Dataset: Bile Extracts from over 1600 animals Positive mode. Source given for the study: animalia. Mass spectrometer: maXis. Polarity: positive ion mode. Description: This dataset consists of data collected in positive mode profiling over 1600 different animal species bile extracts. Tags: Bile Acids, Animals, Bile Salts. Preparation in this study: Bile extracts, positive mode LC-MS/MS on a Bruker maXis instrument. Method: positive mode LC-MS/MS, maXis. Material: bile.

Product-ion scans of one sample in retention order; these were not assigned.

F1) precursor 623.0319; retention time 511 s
> 40 % | 477.987, 540.007, 623.034
10–40 % | 226.949, 289.940, 331.955, 351.957, 393.921, 393.971, 413.973, 415.966, 455.987, 475.990, 541.012, 558.015
≤ 10 % | 158.965, 204.975, 248.977, 265.940, 287.955, 309.948, 352.942, 371.969, 373.955, 411.987, 457.984, 539.898, 557.913

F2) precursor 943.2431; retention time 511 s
> 40 % | 943.248
10–40 % | 158.958, 200.952, 216.920, 226.952
≤ 10 % | 135.005, 242.991, 264.267, 270.969, 284.920, 310.936, 331.870, 332.827, 336.925, 352.894, 356.066, 358.074, 358.286, 360.854, 420.880, 432.066, 464.908, 470.833, 591.826, 603.512, 604.780, 811.550

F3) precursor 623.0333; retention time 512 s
> 40 % | 477.990, 540.005, 623.029
10–40 % | 216.923, 226.953, 393.970, 413.984, 415.966, 455.992, 475.990, 558.014
≤ 10 % | 204.977, 248.978, 269.937, 289.938, 290.928, 291.938, 309.960, 329.932, 331.955, 333.948, 351.947, 353.957, 395.968, 457.990, 478.976, 493.975, 541.004

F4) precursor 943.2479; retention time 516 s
> 40 % | 943.244
≤ 10 % | 135.001, 158.962, 162.059, 184.073, 200.958, 216.919, 225.045, 226.954, 232.907, 268.938, 285.002, 326.895, 336.915, 342.852, 344.856, 354.906, 355.060, 359.037, 361.030, 371.097, 400.812, 402.827, 410.856, 412.856, 668.252, 810.568, 810.596

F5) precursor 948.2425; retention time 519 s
> 40 % | 944.235, 945.244, 946.237
10–40 % | 226.952, 944.153, 948.239
≤ 10 % | 135.004, 146.980, 158.954, 200.953, 216.930, 241.063, 264.263, 336.938, 404.913, 409.180, 628.535, 809.590, 810.437, 810.569, 810.618, 943.219, 943.272, 944.060, 944.664, 945.006, 946.035, 946.096

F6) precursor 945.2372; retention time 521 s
> 40 % | 941.611, 943.242, 945.239
10–40 % | 940.604, 942.613
≤ 10 % | 146.981, 200.954, 216.925, 226.949, 352.878, 412.851, 627.537, 810.593, 941.386, 943.532, 943.602

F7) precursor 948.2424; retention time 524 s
> 40 % | 944.246, 945.238, 946.249
10–40 % | 226.952
≤ 10 % | 146.978, 158.962, 200.953, 216.921, 218.926, 232.887, 268.947, 329.252, 336.924, 342.873, 352.868, 352.915, 404.815, 414.855, 436.876, 497.829, 628.544, 741.375, 751.540, 810.586, 943.225, 944.086, 945.001, 945.631

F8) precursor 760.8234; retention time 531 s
> 40 % | 184.072, 226.951
10–40 % | 200.949, 216.922
≤ 10 % | 140.060, 146.101, 158.968, 185.077, 210.881, 218.920, 222.875, 234.897, 284.896, 291.903, 294.937, 328.897, 352.871, 352.904, 353.904, 354.889, 362.856, 362.914, 362.943, 379.134, 420.882, 534.699

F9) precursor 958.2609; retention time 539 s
> 40 % | 958.255
10–40 % | 216.928, 218.922, 223.060, 226.954, 237.080, 238.079, 239.069, 410.852
≤ 10 % | 158.961, 206.888, 223.104, 238.036, 241.051, 241.078, 258.807, 284.910, 340.972, 352.883, 362.921, 412.864, 418.860, 420.861, 420.893, 446.838, 562.806, 716.407, 920.659

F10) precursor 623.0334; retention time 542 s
> 40 % | 477.989, 540.006, 558.022, 623.034
10–40 % | 158.964, 200.953, 216.922, 226.953, 289.933, 309.949, 333.936, 351.957, 373.938, 393.969, 411.970, 413.980, 415.974, 455.981, 475.991, 540.996
≤ 10 % | 218.919, 242.849, 245.936, 331.957, 349.973, 371.968, 435.984, 455.943

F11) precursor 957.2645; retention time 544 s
> 40 % | 957.255
10–40 % | 216.922, 226.951, 237.078, 238.078, 239.075
≤ 10 % | 158.966, 200.948, 208.891, 224.056, 241.041, 241.068, 256.862, 260.911, 270.967, 284.916, 294.935, 313.096, 342.860, 352.891, 362.930, 394.886, 412.855, 420.890, 422.885, 488.883, 538.799, 546.804

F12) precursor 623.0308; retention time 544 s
> 40 % | 540.009, 558.016, 623.036
10–40 % | 158.963, 176.069, 200.953, 216.923, 218.909, 226.947, 331.956, 351.948, 393.974, 395.962, 413.978, 415.975, 455.977, 475.986, 477.939, 477.983, 541.020
≤ 10 % | 206.889, 291.915, 311.942, 334.935, 353.958, 457.980, 559.016, 602.023

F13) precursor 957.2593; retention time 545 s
> 40 % | 957.260
10–40 % | 226.951, 237.079, 238.076
≤ 10 % | 158.962, 192.924, 200.957, 204.063, 216.101, 216.923, 218.917, 222.882, 238.043, 239.070, 240.082, 284.909, 311.097, 339.949, 344.875, 352.893, 378.891, 410.873, 412.858, 420.884, 430.900, 480.827, 488.780, 488.873

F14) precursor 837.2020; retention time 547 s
> 40 % | 226.950, 837.195
10–40 % | 158.958, 167.053, 200.956, 216.921, 239.094, 240.095, 299.060, 355.058, 356.076, 357.064, 362.926
≤ 10 % | 149.044, 174.950, 206.888, 218.911, 227.045, 241.098, 300.056, 301.053, 310.849, 356.042, 359.017, 362.881, 376.081, 378.909, 709.503

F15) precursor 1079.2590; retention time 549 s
> 40 % | 1077.261, 1079.262
10–40 % | 135.005, 200.952, 216.920, 226.953
≤ 10 % | 122.936, 218.911, 226.916, 233.910, 268.958, 290.097, 325.006, 342.850, 344.852, 352.903, 402.836, 410.858, 430.924, 468.813, 532.810, 604.787, 614.780, 810.601, 878.718, 957.243, 1077.009, 1077.096

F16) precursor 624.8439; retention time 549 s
> 40 % | 622.028
10–40 % | 216.920, 226.949, 540.009, 623.020
≤ 10 % | 125.990, 158.957, 176.063, 200.942, 218.916, 274.935, 290.919, 291.946, 331.962, 351.962, 353.951, 393.976, 413.961, 455.986, 475.995, 477.988, 478.968, 541.010, 558.025, 559.014

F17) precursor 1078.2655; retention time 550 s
> 40 % | 1078.270
10–40 % | 226.954
≤ 10 % | 158.962, 206.896, 216.886, 216.917, 226.909, 241.059, 270.978, 315.008, 336.939, 342.851, 352.889, 355.063, 356.073, 357.068, 373.096, 375.076, 394.887, 410.848, 415.030, 429.089, 431.080, 478.854, 536.747, 545.811, 604.772, 959.255

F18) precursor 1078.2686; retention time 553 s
> 40 % | 1078.268
≤ 10 % | 158.964, 175.029, 206.890, 216.924, 218.912, 226.952, 241.062, 270.982, 299.060, 303.023, 336.924, 341.011, 355.069, 356.033, 357.063, 358.065, 360.024, 373.100, 400.823, 410.830, 416.027, 429.072, 430.904, 447.100, 764.758, 961.261, 1074.704

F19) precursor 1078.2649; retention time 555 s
> 40 % | 1078.265
≤ 10 % | 223.065, 239.096, 286.014, 297.087, 299.058, 300.062, 301.061, 355.071, 356.078, 357.064, 359.031, 360.032, 361.025, 371.098, 372.099, 373.101, 374.096, 375.072, 415.030, 417.037, 429.086, 430.074, 431.099, 447.100, 447.129, 503.103

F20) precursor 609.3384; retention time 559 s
> 40 % | 200.951, 609.336
10–40 % | 158.963, 208.885, 216.919, 218.919, 226.957, 283.263
≤ 10 % | 134.019, 135.003, 172.097, 176.051, 176.077, 183.040, 201.959, 202.997, 206.882, 211.039, 234.904, 247.039, 250.881, 270.951, 284.255, 308.900, 311.291, 336.931, 359.222, 607.319

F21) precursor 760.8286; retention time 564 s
> 40 % | 216.924, 226.950
10–40 % | 158.962, 184.076, 354.895, 362.924
≤ 10 % | 120.957, 149.130, 174.945, 177.049, 195.101, 200.955, 218.915, 227.954, 234.888, 241.058, 243.936, 254.988, 284.912, 287.190, 294.945, 352.899, 395.248, 420.883, 422.867, 444.794, 558.950

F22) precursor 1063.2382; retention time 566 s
> 40 % | 1061.229, 1063.240
10–40 % | 158.965, 216.925, 218.919, 226.954, 241.046, 270.977, 420.868, 560.501, 1061.111
≤ 10 % | 196.863, 242.933, 260.948, 355.082, 356.899, 357.084, 384.839, 390.809, 392.805, 396.913, 402.806, 430.906, 464.870, 560.456, 599.892, 999.857, 1045.837

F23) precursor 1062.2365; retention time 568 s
> 40 % | 226.951, 1062.229
10–40 % | 216.921
≤ 10 % | 158.960, 176.067, 206.890, 286.906, 342.865, 357.050, 362.923, 390.853, 392.792, 394.873, 400.823, 410.820, 420.883, 462.879, 515.896, 520.805, 525.326, 525.415, 528.776, 530.861, 560.517, 561.491, 564.822, 1004.274, 1005.229

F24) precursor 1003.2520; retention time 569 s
> 40 % | 1001.274, 1003.255
10–40 % | 216.922, 226.949
≤ 10 % | 135.004, 158.959, 208.888, 218.923, 286.034, 299.058, 328.887, 335.111, 336.922, 342.876, 344.863, 346.008, 371.095, 396.900, 400.794, 400.822, 402.822, 410.828, 410.866, 420.876, 470.798, 525.394, 536.804, 1001.049

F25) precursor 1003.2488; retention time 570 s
> 40 % | 1001.272, 1003.253
10–40 % | 226.948
≤ 10 % | 158.963, 200.950, 216.921, 218.919, 276.876, 288.929, 344.870, 355.060, 356.064, 357.074, 359.015, 362.904, 373.098, 402.830, 404.918, 410.865, 420.880, 431.084, 478.843, 530.851, 536.808, 810.603, 1000.805, 1000.969, 1001.062

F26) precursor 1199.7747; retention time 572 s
> 40 % | 1199.775
≤ 10 % | 218.916, 388.873, 394.884, 449.312, 1062.230, 1063.253, 1196.747, 1196.992, 1197.201, 1197.503, 1197.665, 1197.752, 1198.158, 1198.214

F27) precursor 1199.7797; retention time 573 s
> 40 % | 1199.770
≤ 10 % | 226.953, 731.810, 1001.260, 1063.230, 1197.163, 1197.207, 1198.196

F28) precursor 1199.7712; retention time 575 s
> 40 % | 1197.764, 1199.772
10–40 % | 216.930, 226.953, 1197.651, 1198.219
≤ 10 % | 200.950, 218.914, 219.182, 226.928, 294.943, 354.889, 362.916, 461.190, 530.870, 556.852, 590.834, 642.896, 664.750, 800.475, 1002.216, 1197.164

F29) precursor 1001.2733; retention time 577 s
> 40 % | 1001.276
10–40 % | 216.924, 226.945, 355.069, 371.106
≤ 10 % | 158.966, 169.049, 239.092, 264.933, 299.049, 300.056, 352.865, 352.914, 356.093, 357.069, 359.014, 362.943, 372.099, 374.073, 376.806, 386.857, 392.800, 410.856, 420.876, 430.084, 522.790, 604.801, 650.333

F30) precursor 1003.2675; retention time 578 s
> 40 % | 1001.273, 1003.256
10–40 % | 216.924, 226.950
≤ 10 % | 136.003, 158.959, 200.948, 201.018, 213.007, 218.914, 270.958, 270.980, 344.866, 352.901, 362.905, 402.827, 408.901, 410.852, 420.902, 470.818, 488.887, 514.799, 530.867, 538.817, 539.433, 594.741, 604.775, 685.002

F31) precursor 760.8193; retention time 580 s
> 40 % | 216.923, 226.951
10–40 % | 158.964, 218.919, 352.894, 420.876
≤ 10 % | 148.927, 177.010, 200.951, 208.862, 227.955, 230.040, 232.894, 232.917, 241.065, 292.267, 293.138, 294.920, 310.839, 352.854, 354.875, 354.899, 362.925, 410.855, 418.757, 422.885, 426.908, 456.388

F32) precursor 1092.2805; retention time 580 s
> 40 % | 1092.288
10–40 % | 216.924, 226.949, 237.075
≤ 10 % | 158.964, 166.169, 218.925, 238.084, 352.894, 355.056, 356.067, 359.007, 362.916, 371.098, 372.077, 373.085, 374.092, 410.819, 410.870, 420.842, 420.884, 498.903, 546.836, 548.837, 598.854, 614.814, 624.867, 684.812

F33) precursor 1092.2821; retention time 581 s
> 40 % | 1092.276
10–40 % | 216.924, 226.951, 355.072
≤ 10 % | 158.965, 237.074, 238.083, 239.085, 270.975, 294.936, 354.882, 357.049, 357.082, 359.068, 361.039, 362.928, 371.094, 420.874, 420.904, 422.876, 429.083, 430.087, 431.095, 546.815, 548.820, 614.837, 692.864, 1090.688

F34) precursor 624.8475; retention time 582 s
> 40 % | 226.951, 622.029
10–40 % | 158.966, 216.920, 540.004, 623.034
≤ 10 % | 125.996, 128.955, 200.948, 218.914, 227.973, 248.983, 253.110, 269.932, 285.009, 289.949, 331.936, 352.895, 354.905, 393.973, 415.962, 455.985, 476.000, 477.988, 539.938, 541.017, 558.025, 621.866

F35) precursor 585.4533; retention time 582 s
> 40 % | 585.449
10–40 % | 175.033, 176.064, 226.952
≤ 10 % | 158.956, 162.069, 200.953, 204.995, 206.860, 216.921, 218.924, 243.930, 245.088, 247.061, 248.920, 518.263, 529.381, 583.456

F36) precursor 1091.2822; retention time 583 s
> 40 % | 1091.283
10–40 % | 237.078
≤ 10 % | 158.968, 216.907, 223.063, 226.952, 238.079, 239.072, 299.062, 352.892, 355.071, 356.069, 357.073, 359.032, 360.025, 361.026, 371.107, 372.096, 373.090, 374.100, 410.853, 412.857, 420.891, 429.092, 430.904, 431.083, 478.849, 546.826

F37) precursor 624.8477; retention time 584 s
> 40 % | 226.950, 622.028
10–40 % | 158.963, 216.919, 477.989, 540.000, 623.029
≤ 10 % | 98.077, 162.015, 176.069, 200.958, 218.914, 227.957, 241.957, 289.942, 289.991, 311.297, 331.955, 352.896, 352.962, 353.942, 393.958, 415.943, 415.972, 475.972, 558.015, 621.829, 623.330

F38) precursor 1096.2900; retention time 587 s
> 40 % | 1092.280, 1093.283, 1094.283
10–40 % | 1091.281, 1096.280
≤ 10 % | 216.927, 226.952, 352.895, 410.857, 420.855, 420.887, 1091.981, 1092.937, 1093.037, 1094.065

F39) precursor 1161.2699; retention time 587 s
> 40 % | 467.104, 541.123, 542.115, 595.126, 1091.293, 1092.288, 1093.293, 1094.289
10–40 % | 151.020, 216.922, 225.035, 226.953, 420.888, 468.099, 521.111, 522.109, 523.114, 543.080, 543.125, 596.128, 597.131, 598.124, 615.153, 616.151, 617.124, 669.135, 1092.098, 1095.274

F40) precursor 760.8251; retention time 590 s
> 40 % | 216.921, 226.951
10–40 % | 158.967, 218.919, 294.932, 352.898, 362.929
≤ 10 % | 101.065, 151.125, 162.042, 176.070, 184.076, 200.944, 216.820, 216.861, 218.891, 227.956, 228.951, 241.072, 270.984, 286.044, 352.677, 354.889, 420.875, 422.883, 559.505, 635.460, 757.394

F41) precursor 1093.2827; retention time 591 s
> 40 % | 1091.286, 1093.285
10–40 % | 226.949
≤ 10 % | 158.965, 216.920, 237.074, 294.945, 299.063, 300.051, 301.071, 355.066, 356.060, 357.061, 361.023, 430.919, 546.834, 556.873, 1090.975

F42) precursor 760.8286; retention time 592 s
> 40 % | 226.952
10–40 % | 101.071, 158.964, 216.923, 218.915, 362.922, 420.890
≤ 10 % | 97.078, 184.079, 200.952, 206.893, 216.876, 227.957, 228.963, 280.979, 284.902, 286.033, 352.865, 352.897, 354.888, 420.826, 422.871, 422.956, 430.903, 559.508, 559.546, 567.233, 607.406

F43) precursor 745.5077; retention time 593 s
> 40 % | 685.433, 686.453
10–40 % | 200.953, 216.920, 226.957, 686.421, 687.438
≤ 10 % | 95.062, 162.053, 200.914, 208.884, 218.913, 265.957, 270.976, 336.936, 404.918, 743.562

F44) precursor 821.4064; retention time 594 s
> 40 % | 685.436, 686.440
10–40 % | 687.444
≤ 10 % | 157.084, 158.945, 216.923, 218.917, 226.954, 342.856, 410.844, 685.248, 726.453

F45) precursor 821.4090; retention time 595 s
> 40 % | 216.922, 226.951, 685.437
10–40 % | 218.921, 352.875, 410.863, 412.843, 686.445
≤ 10 % | 153.132, 157.086, 161.113, 192.918, 206.899, 284.904, 286.898, 342.837, 344.870, 414.830, 415.942, 478.864, 500.992, 687.398, 687.448, 704.431, 726.459

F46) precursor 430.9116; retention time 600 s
> 40 % | 158.964, 226.954
10–40 % | 429.286
≤ 10 % | 158.926, 161.016, 210.127, 226.910, 429.333

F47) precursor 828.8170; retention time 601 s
> 40 % | 216.921, 226.951
10–40 % | 158.960, 218.916, 352.894, 362.928, 420.876, 430.911
≤ 10 % | 159.079, 162.050, 167.118, 200.957, 217.922, 226.905, 227.959, 228.962, 270.983, 284.886, 286.908, 294.933, 303.021, 312.034, 354.882, 389.069, 416.960, 422.883, 488.852, 498.905

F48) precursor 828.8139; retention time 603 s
> 40 % | 216.923, 226.952
10–40 % | 158.968, 218.920, 294.942, 352.898, 420.867, 420.889
≤ 10 % | 159.959, 227.936, 227.958, 236.926, 270.968, 284.907, 286.895, 354.889, 357.038, 362.923, 391.210, 412.844, 422.886, 430.909, 449.072, 488.804, 488.884, 556.859, 602.411, 614.809

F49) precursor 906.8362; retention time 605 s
> 40 % | 226.950
10–40 % | 158.958, 216.923, 294.933, 362.925, 430.916
≤ 10 % | 135.004, 153.129, 175.032, 176.070, 227.952, 334.213, 336.922, 352.900, 354.897, 404.898, 412.859, 496.825, 498.908, 566.865, 705.629

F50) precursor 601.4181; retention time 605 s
> 40 % | 233.076
10–40 % | 135.004, 200.950, 226.954, 601.410
≤ 10 % | 95.080, 121.106, 158.967, 190.922, 216.907, 234.046, 234.071, 253.025, 270.951, 270.993, 297.246, 369.348, 370.359

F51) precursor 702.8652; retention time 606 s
> 40 % | 226.950
10–40 % | 158.961, 362.926
≤ 10 % | 176.055, 208.894, 216.903, 216.923, 227.958, 228.952, 294.939, 295.938, 297.977, 430.917
